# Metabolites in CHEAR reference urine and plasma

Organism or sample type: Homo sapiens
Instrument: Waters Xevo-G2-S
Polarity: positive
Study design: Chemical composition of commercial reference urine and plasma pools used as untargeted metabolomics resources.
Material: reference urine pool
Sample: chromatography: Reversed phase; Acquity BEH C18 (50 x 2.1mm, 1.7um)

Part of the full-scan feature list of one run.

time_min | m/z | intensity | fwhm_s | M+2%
5.77 | 168.013 | 5.0e2 | 14 | -
5.77 | 503.327 | 4.7e2 | 9 | -
5.77 | 392.816 | 4.0e2 | 4 | -
5.77 | 143.980 | 3.9e2 | 12 | -
5.77 | 225.905 | 3.7e2 | 7 | -
5.79 | 99.510 | 5.0e2 | 30 | -
5.79 | 114.063 | 4.9e2 | 9 | -
5.79 | 201.991 | 4.0e2 | 17 | -
5.79 | 217.105 | 3.4e2 | 23 | -
5.79 | 393.210 | 2.5e2 | 5 | -
5.79 | 426.296 | 2.4e2 | 6 | -
5.81 | 184.958 | 5.0e2 | 5 | -
5.81 | 298.860 | 4.4e2 | 7 | -
5.81 | 149.948 | 4.2e2 | 9 | -
5.81 | 282.908 | 3.9e2 | 24 | -
5.81 | 218.971 | 3.4e2 | 7 | -
5.81 | 190.983 | 3.2e2 | 8 | -
5.81 | 284.214 | 3.2e2 | 7 | -
5.81 | 132.032 | 3.1e2 | 8 | -
5.81 | 241.885 | 2.9e2 | 9 | -
5.81 | 180.991 | 2.9e2 | 9 | -
5.81 | 392.838 | 2.8e2 | 7 | -
5.81 | 420.849 | 2.5e2 | 7 | -
5.81 | 203.996 | 2.1e2 | 6 | -
5.81 | 229.158 | 1.9e2 | 8 | -
5.81 | 356.862 | 1.6e2 | 8 | -
5.82 | 179.017 | 5.1e2 | 6 | -
5.82 | 177.977 | 3.2e2 | 5 | -
5.82 | 214.088 | 2.4e2 | 4 | -
5.82 | 275.892 | 1.9e2 | 11 | -
5.84 | 132.538 | 5.0e2 | 5 | -
5.84 | 224.128 | 4.5e2 | 7 | -
5.84 | 144.994 | 3.9e2 | 11 | -
5.84 | 174.947 | 3.0e2 | 8 | -
5.84 | 278.901 | 2.9e2 | 9 | -
5.84 | 195.990 | 2.9e2 | 7 | -
5.84 | 285.939 | 2.7e2 | 5 | -
5.84 | 140.983 | 2.4e2 | 10 | -
5.84 | 273.913 | 2.4e2 | 10 | -
5.84 | 252.091 | 2.4e2 | 8 | -
5.84 | 408.835 | 1.6e2 | 9 | -
5.86 | 102.533 | 4.4e2 | 7 | -
5.86 | 401.833 | 3.3e2 | 13 | -
5.86 | 203.985 | 3.1e2 | 9 | -
5.86 | 100.512 | 2.7e2 | 11 | -
5.86 | 312.860 | 2.7e2 | 11 | -
5.88 | 218.976 | 4.3e2 | 13 | -
5.88 | 187.954 | 3.7e2 | 20 | -
5.88 | 158.154 | 2.6e2 | 5 | -
5.89 | 261.119 | 3.7e2 | 6 | -
5.89 | 259.888 | 3.4e2 | 22 | -
5.89 | 372.262 | 3.1e2 | 12 | -
5.89 | 293.864 | 3.0e2 | 10 | -
5.89 | 388.839 | 1.6e2 | 5 | -
5.91 | 255.945 | 4.6e2 | 39 | -
5.91 | 322.907 | 4.5e2 | 6 | -
5.91 | 264.924 | 3.7e2 | 11 | -
5.93 | 183.993 | 4.9e2 | 13 | -
5.93 | 130.151 | 4.7e2 | 11 | -
5.93 | 261.135 | 4.6e2 | 7 | -
5.93 | 392.826 | 3.9e2 | 14 | -
5.93 | 360.183 | 3.4e2 | 6 | -
5.93 | 370.826 | 2.8e2 | 7 | -
5.95 | 286.905 | 4.9e2 | 8 | -
5.95 | 172.962 | 4.5e2 | 13 | -
5.95 | 171.994 | 4.3e2 | 10 | -
5.95 | 183.981 | 3.7e2 | 5 | -
5.95 | 199.982 | 3.4e2 | 13 | -
5.95 | 238.927 | 3.3e2 | 7 | -
5.95 | 143.957 | 3.1e2 | 20 | -
5.95 | 307.893 | 3.1e2 | 9 | -
5.95 | 447.294 | 2.2e2 | 12 | -
5.95 | 182.953 | 1.9e2 | 10 | -
5.95 | 136.991 | 1.7e2 | 5 | -
5.95 | 118.065 | 1.7e2 | 11 | -
5.96 | 278.895 | 4.3e2 | 6 | -
5.96 | 114.018 | 3.9e2 | 28 | -
5.96 | 156.959 | 3.2e2 | 7 | -
5.96 | 420.852 | 2.9e2 | 8 | -
5.96 | 223.988 | 2.7e2 | 11 | -
5.96 | 142.977 | 2.3e2 | 14 | -
5.96 | 222.116 | 2.1e2 | 12 | -
5.96 | 219.975 | 1.7e2 | 12 | -
5.98 | 267.940 | 4.3e2 | 19 | -
5.98 | 280.097 | 4.2e2 | 16 | -
5.98 | 146.977 | 4.0e2 | 6 | -
5.98 | 284.208 | 3.7e2 | 4 | -
5.98 | 187.982 | 3.1e2 | 9 | -
5.98 | 224.121 | 2.8e2 | 9 | -
5.98 | 309.887 | 1.9e2 | 7 | -
6.00 | 256.920 | 4.7e2 | 8 | -
6.00 | 561.374 | 3.2e2 | 5 | -
6.00 | 353.836 | 2.9e2 | 23 | -
6.00 | 98.512 | 2.4e2 | 16 | -
6.00 | 349.188 | 2.2e2 | 15 | -
6.00 | 103.954 | 2.1e2 | 7 | -
6.02 | 203.991 | 3.3e2 | 9 | -
6.02 | 261.128 | 3.1e2 | 5 | -
6.02 | 151.033 | 2.9e2 | 12 | -
6.02 | 252.212 | 2.8e2 | 8 | -
6.02 | 410.823 | 2.4e2 | 20 | -
6.02 | 174.086 | 2.1e2 | 11 | -
6.02 | 355.844 | 1.5e2 | 8 | -
6.03 | 237.043 | 3.4e2 | 16 | -
6.03 | 304.893 | 3.4e2 | 11 | -
6.03 | 448.363 | 3.2e2 | 16 | -
6.03 | 165.988 | 3.0e2 | 14 | -
6.03 | 176.970 | 2.2e2 | 17 | -
6.05 | 208.103 | 4.4e2 | 8 | -
6.05 | 253.075 | 3.0e2 | 10 | -
6.05 | 312.873 | 2.9e2 | 7 | -
6.05 | 159.954 | 2.8e2 | 9 | -
6.05 | 90.506 | 2.1e2 | 7 | -
6.07 | 290.023 | 4.8e2 | 10 | -
6.07 | 112.519 | 4.6e2 | 11 | -
6.07 | 172.951 | 4.4e2 | 16 | -
6.07 | 258.899 | 3.8e2 | 6 | -
6.08 | 288.924 | 4.4e2 | 26 | -
6.08 | 130.008 | 3.8e2 | 33 | -
6.08 | 401.840 | 3.4e2 | 21 | -
6.08 | 282.898 | 2.9e2 | 9 | -
6.10 | 143.957 | 4.4e2 | 6 | -
6.10 | 284.211 | 4.0e2 | 19 | -
6.10 | 142.994 | 3.5e2 | 12 | -
6.10 | 290.036 | 2.9e2 | 7 | -
6.10 | 337.105 | 2.6e2 | 17 | -
6.10 | 183.957 | 2.6e2 | 16 | -
6.10 | 170.097 | 2.0e2 | 9 | -
6.12 | 149.957 | 4.4e2 | 11 | -
6.12 | 274.042 | 4.2e2 | 13 | -
6.12 | 293.850 | 3.9e2 | 12 | -
6.12 | 370.833 | 3.6e2 | 10 | -
6.12 | 229.153 | 3.4e2 | 7 | -
6.12 | 290.010 | 3.1e2 | 14 | -
6.13 | 179.011 | 3.9e2 | 8 | -
6.13 | 372.257 | 3.4e2 | 11 | -
6.13 | 432.287 | 2.2e2 | 9 | -
6.13 | 128.953 | 1.8e2 | 7 | -
6.13 | 222.111 | 1.8e2 | 9 | -
6.15 | 104.111 | 4.2e2 | 7 | -
6.15 | 143.988 | 4.1e2 | 15 | -
6.15 | 99.516 | 4.0e2 | 9 | -
6.15 | 238.936 | 3.9e2 | 13 | -
6.15 | 356.839 | 3.4e2 | 17 | -
6.15 | 100.513 | 3.1e2 | 8 | -
6.17 | 288.909 | 5.1e2 | 14 | -
6.17 | 199.993 | 4.5e2 | 20 | -
6.17 | 255.937 | 2.8e2 | 13 | -
6.17 | 392.819 | 2.4e2 | 7 | -
6.17 | 288.881 | 1.7e2 | 6 | -
6.18 | 252.212 | 5.1e2 | 12 | -
6.18 | 308.882 | 5.0e2 | 33 | -
6.18 | 159.970 | 4.7e2 | 7 | -
6.18 | 172.975 | 4.3e2 | 13 | -
6.18 | 287.904 | 3.9e2 | 11 | -
6.18 | 188.975 | 2.7e2 | 7 | -
6.18 | 178.117 | 2.7e2 | 11 | -
6.18 | 102.531 | 2.4e2 | 14 | -
6.18 | 200.997 | 2.3e2 | 11 | -
6.18 | 296.032 | 2.2e2 | 10 | -
6.20 | 132.035 | 4.4e2 | 11 | -
6.20 | 190.977 | 3.8e2 | 23 | -
6.20 | 200.981 | 3.4e2 | 17 | -
6.20 | 184.954 | 2.4e2 | 7 | -
6.22 | 151.033 | 3.0e2 | 6 | -
6.22 | 476.301 | 2.8e2 | 13 | -
6.22 | 453.805 | 2.3e2 | 8 | -
6.24 | 201.979 | 4.0e2 | 17 | -
6.24 | 258.903 | 3.4e2 | 7 | -
6.24 | 199.985 | 3.0e2 | 17 | -
6.24 | 242.286 | 2.8e2 | 7 | -
6.26 | 388.218 | 2.9e2 | 16 | -
6.26 | 304.885 | 2.7e2 | 8 | -
6.26 | 312.001 | 2.7e2 | 7 | -
6.26 | 90.504 | 2.6e2 | 8 | -
6.26 | 177.975 | 2.5e2 | 22 | -
6.26 | 224.138 | 1.7e2 | 9 | -
6.27 | 284.891 | 4.6e2 | 11 | -
6.27 | 146.976 | 3.8e2 | 19 | -
6.27 | 143.960 | 3.8e2 | 24 | -
6.27 | 401.833 | 3.1e2 | 6 | -
6.27 | 180.992 | 2.8e2 | 8 | -
6.27 | 193.969 | 2.2e2 | 9 | -
6.27 | 168.011 | 2.0e2 | 11 | -
6.29 | 179.014 | 4.8e2 | 7 | -
6.29 | 133.067 | 3.6e2 | 9 | -
6.29 | 255.950 | 3.4e2 | 14 | -
6.29 | 217.100 | 3.3e2 | 17 | -
6.29 | 287.872 | 2.3e2 | 9 | -
6.29 | 187.985 | 2.1e2 | 9 | -
6.31 | 219.990 | 4.4e2 | 9 | -
6.31 | 107.058 | 3.9e2 | 9 | -
6.31 | 195.991 | 3.2e2 | 4 | -
6.31 | 190.980 | 3.2e2 | 17 | -
6.31 | 203.992 | 2.8e2 | 7 | -
6.31 | 133.033 | 2.5e2 | 16 | -
6.32 | 157.994 | 5.1e2 | 3 | -
6.32 | 303.899 | 4.2e2 | 4 | -
6.32 | 267.942 | 4.1e2 | 10 | -
6.32 | 304.893 | 4.0e2 | 19 | -
6.32 | 288.896 | 3.6e2 | 9 | -
6.32 | 448.371 | 3.4e2 | 9 | -
6.32 | 224.119 | 3.2e2 | 9 | -
6.32 | 564.353 | 2.9e2 | 6 | -
6.32 | 136.990 | 2.5e2 | 25 | -
6.32 | 293.870 | 2.2e2 | 7 | -
6.32 | 257.934 | 2.2e2 | 7 | -
6.34 | 279.110 | 4.9e2 | 8 | -
6.34 | 100.509 | 3.3e2 | 9 | -
6.34 | 130.008 | 3.3e2 | 18 | -
6.34 | 372.269 | 3.2e2 | 10 | -
6.34 | 370.832 | 3.0e2 | 26 | -
6.34 | 182.945 | 2.8e2 | 9 | -
6.34 | 98.981 | 2.3e2 | 7 | -
6.34 | 132.050 | 1.5e2 | 7 | -
6.36 | 130.963 | 4.8e2 | 28 | -
6.36 | 108.071 | 4.4e2 | 5 | -
6.36 | 258.914 | 3.5e2 | 11 | -
6.36 | 356.835 | 3.2e2 | 10 | -
6.36 | 94.046 | 3.1e2 | 13 | -
6.36 | 255.935 | 2.3e2 | 11 | -
6.36 | 92.967 | 1.7e2 | 9 | -
6.38 | 159.960 | 4.0e2 | 11 | -
6.38 | 176.944 | 3.7e2 | 13 | -
6.38 | 188.981 | 2.4e2 | 10 | -
6.38 | 113.962 | 1.8e2 | 7 | -
6.39 | 179.019 | 3.3e2 | 5 | -
6.39 | 290.035 | 2.7e2 | 6 | -
6.39 | 388.257 | 2.1e2 | 13 | -
6.41 | 123.047 | 4.7e2 | 8 | -
6.41 | 401.844 | 4.0e2 | 11 | -
6.41 | 146.986 | 3.8e2 | 13 | -
6.43 | 81.520 | 4.6e2 | 44 | -
6.43 | 331.893 | 3.8e2 | 9 | -
6.43 | 238.942 | 3.6e2 | 17 | -
6.43 | 237.048 | 3.1e2 | 10 | -
6.43 | 145.980 | 3.0e2 | 13 | -
6.43 | 476.302 | 2.8e2 | 7 | -
6.43 | 178.951 | 2.7e2 | 12 | -
6.43 | 370.846 | 2.3e2 | 7 | -
6.43 | 420.824 | 2.1e2 | 6 | -
6.44 | 177.970 | 4.7e2 | 6 | -
6.44 | 100.511 | 3.0e2 | 7 | -
6.44 | 296.867 | 2.9e2 | 7 | -
6.44 | 259.889 | 2.8e2 | 6 | -
6.44 | 133.531 | 2.7e2 | 12 | -
6.44 | 350.886 | 2.5e2 | 8 | -
6.44 | 151.949 | 1.8e2 | 8 | -
6.46 | 256.914 | 5.1e2 | 6 | -
6.46 | 107.061 | 4.1e2 | 5 | -
6.46 | 287.879 | 3.2e2 | 8 | -
6.46 | 241.881 | 3.2e2 | 5 | -
6.46 | 172.985 | 3.1e2 | 11 | -
6.46 | 157.993 | 3.0e2 | 8 | -
6.46 | 96.961 | 2.9e2 | 14 | -
6.46 | 133.032 | 2.8e2 | 10 | -
6.46 | 556.249 | 2.7e2 | 7 | -
6.48 | 178.123 | 3.7e2 | 22 | -
6.48 | 203.972 | 3.1e2 | 15 | -
6.48 | 90.528 | 2.8e2 | 13 | -
6.48 | 283.907 | 2.2e2 | 9 | -
6.48 | 505.335 | 1.9e2 | 5 | -
6.49 | 132.032 | 5.1e2 | 29 | -
6.49 | 140.963 | 5.0e2 | 86 | -
6.49 | 151.036 | 4.8e2 | 11 | -
6.49 | 142.982 | 4.7e2 | 17 | -
6.49 | 130.971 | 3.8e2 | 10 | -
6.49 | 252.217 | 3.7e2 | 14 | -
6.49 | 98.983 | 3.3e2 | 38 | -
6.49 | 183.984 | 3.0e2 | 18 | -
6.49 | 448.374 | 2.9e2 | 7 | -
6.49 | 401.827 | 2.6e2 | 6 | -
6.49 | 274.067 | 1.5e2 | 9 | -
6.51 | 267.939 | 3.7e2 | 11 | -
6.51 | 389.245 | 2.7e2 | 6 | -
6.51 | 165.984 | 2.2e2 | 6 | -
6.53 | 425.290 | 4.0e2 | 26 | -
6.53 | 219.991 | 4.0e2 | 13 | -
6.53 | 179.015 | 4.0e2 | 8 | -
6.53 | 185.983 | 3.6e2 | 8 | -
6.53 | 136.993 | 3.5e2 | 14 | -
6.53 | 115.017 | 2.4e2 | 9 | -
6.53 | 118.065 | 1.7e2 | 9 | -
6.55 | 230.241 | 4.3e2 | 5 | -
6.55 | 261.130 | 4.0e2 | 23 | -
6.55 | 165.993 | 2.9e2 | 7 | -
6.55 | 338.874 | 2.0e2 | 10 | -
6.55 | 416.262 | 1.9e2 | 9 | -
6.57 | 331.889 | 4.9e2 | 10 | -
6.57 | 360.185 | 4.5e2 | 10 | -
6.57 | 252.226 | 3.4e2 | 12 | -
6.57 | 168.018 | 3.0e2 | 17 | -
6.58 | 159.968 | 3.6e2 | 11 | -
6.58 | 132.041 | 3.4e2 | 11 | -
6.58 | 184.105 | 3.0e2 | 11 | -
6.60 | 104.103 | 3.3e2 | 11 | -
6.60 | 432.279 | 2.7e2 | 8 | -
6.60 | 253.079 | 2.7e2 | 12 | -
6.62 | 182.959 | 4.5e2 | 29 | -
6.62 | 159.962 | 4.4e2 | 9 | -
6.62 | 203.991 | 4.0e2 | 11 | -
6.62 | 242.282 | 3.0e2 | 22 | -
6.62 | 238.927 | 2.9e2 | 6 | -
6.62 | 378.826 | 2.1e2 | 5 | -
6.63 | 143.956 | 4.1e2 | 5 | -
6.63 | 282.906 | 4.1e2 | 13 | -
6.63 | 545.378 | 3.5e2 | 4 | -
6.63 | 94.044 | 3.1e2 | 25 | -
6.65 | 172.973 | 5.0e2 | 9 | -
6.65 | 286.869 | 4.8e2 | 8 | -
6.65 | 132.523 | 4.6e2 | 8 | -
6.65 | 308.890 | 4.0e2 | 9 | -
6.65 | 177.964 | 3.6e2 | 17 | -
6.65 | 389.255 | 2.8e2 | 10 | -
6.67 | 284.200 | 3.5e2 | 11 | -
6.67 | 188.976 | 3.5e2 | 6 | -
6.67 | 504.345 | 2.4e2 | 11 | -
6.67 | 460.313 | 2.1e2 | 8 | -
6.67 | 105.954 | 1.9e2 | 14 | -
6.67 | 392.820 | 1.6e2 | 9 | -
6.68 | 132.036 | 4.2e2 | 6 | -
6.68 | 224.122 | 3.7e2 | 25 | -
6.68 | 184.000 | 3.4e2 | 13 | -
6.68 | 182.942 | 1.8e2 | 8 | -
6.70 | 328.220 | 4.8e2 | 12 | -
6.70 | 352.303 | 4.4e2 | 16 | -
6.70 | 225.903 | 4.1e2 | 11 | -
6.70 | 304.890 | 3.0e2 | 9 | -
6.70 | 342.302 | 2.2e2 | 7 | -
6.72 | 284.255 | 4.8e2 | 7 | -
6.72 | 303.886 | 4.6e2 | 9 | -
6.72 | 401.298 | 4.4e2 | 16 | -
6.72 | 138.995 | 4.3e2 | 13 | -
6.72 | 393.214 | 3.8e2 | 13 | -
6.72 | 96.962 | 2.7e2 | 7 | -
6.72 | 382.321 | 2.6e2 | 12 | -
6.72 | 556.252 | 2.5e2 | 11 | -
6.72 | 241.884 | 2.4e2 | 9 | -
6.74 | 291.250 | 4.9e2 | 6 | -
6.74 | 344.227 | 4.4e2 | 4 | -
6.74 | 149.956 | 4.0e2 | 24 | -
6.74 | 239.148 | 3.8e2 | 13 | -
6.74 | 403.830 | 2.7e2 | 19 | -
6.74 | 178.123 | 2.2e2 | 9 | -
6.74 | 557.266 | 1.9e2 | 11 | -
6.74 | 132.048 | 1.8e2 | 13 | -
6.75 | 790.593 | 5.0e2 | 5 | -
6.75 | 484.386 | 3.8e2 | 5 | -
6.75 | 402.299 | 2.5e2 | 6 | -
6.75 | 281.911 | 2.4e2 | 7 | -
6.75 | 180.946 | 1.9e2 | 8 | -
6.75 | 278.891 | 1.7e2 | 8 | -
6.77 | 425.377 | 5.0e2 | 10 | -
6.77 | 143.988 | 3.8e2 | 9 | -
6.77 | 401.846 | 3.8e2 | 13 | -
6.77 | 267.938 | 3.7e2 | 7 | -
6.77 | 195.996 | 2.9e2 | 10 | -
6.77 | 556.304 | 2.9e2 | 7 | -
6.77 | 366.301 | 2.0e2 | 10 | -
6.79 | 290.025 | 4.0e2 | 18 | -
6.79 | 187.958 | 3.8e2 | 11 | -
6.79 | 402.289 | 3.4e2 | 7 | -
6.79 | 795.557 | 3.2e2 | 6 | -
6.79 | 218.974 | 3.1e2 | 8 | -
6.79 | 165.996 | 3.0e2 | 13 | -
6.79 | 372.273 | 3.0e2 | 17 | -
6.79 | 190.981 | 2.7e2 | 7 | -
6.79 | 285.942 | 2.3e2 | 9 | -
6.79 | 187.982 | 1.5e2 | 10 | -
6.80 | 349.181 | 4.8e2 | 7 | -
6.80 | 111.515 | 4.5e2 | 9 | -
6.80 | 274.057 | 3.9e2 | 7 | -
6.80 | 185.991 | 3.9e2 | 11 | -
6.80 | 238.942 | 3.6e2 | 11 | -
6.80 | 199.181 | 3.5e2 | 31 | -
6.80 | 188.981 | 2.7e2 | 11 | -
6.80 | 111.541 | 2.5e2 | 17 | -
6.80 | 243.888 | 2.5e2 | 6 | -
6.80 | 316.913 | 1.6e2 | 5 | -
6.82 | 306.876 | 4.3e2 | 8 | -
6.82 | 460.305 | 3.2e2 | 8 | -
6.82 | 115.017 | 2.7e2 | 7 | -
6.82 | 338.864 | 2.7e2 | 6 | -
6.82 | 112.513 | 2.5e2 | 8 | -
6.82 | 219.988 | 2.4e2 | 9 | -
6.82 | 201.970 | 2.4e2 | 10 | -
6.84 | 280.104 | 5.0e2 | 13 | -
6.84 | 159.957 | 3.8e2 | 13 | -
6.84 | 133.528 | 3.6e2 | 14 | -
6.84 | 432.290 | 2.7e2 | 12 | -
6.86 | 401.838 | 4.9e2 | 14 | -
6.86 | 280.086 | 4.4e2 | 12 | -
6.86 | 448.356 | 4.2e2 | 11 | -
6.86 | 159.966 | 3.0e2 | 14 | -
6.86 | 337.112 | 3.0e2 | 6 | -
6.86 | 149.949 | 2.9e2 | 12 | -
6.86 | 235.130 | 2.7e2 | 8 | -
6.86 | 102.127 | 2.1e2 | 21 | -
6.86 | 259.890 | 2.1e2 | 9 | -
6.86 | 123.080 | 2.1e2 | 13 | -
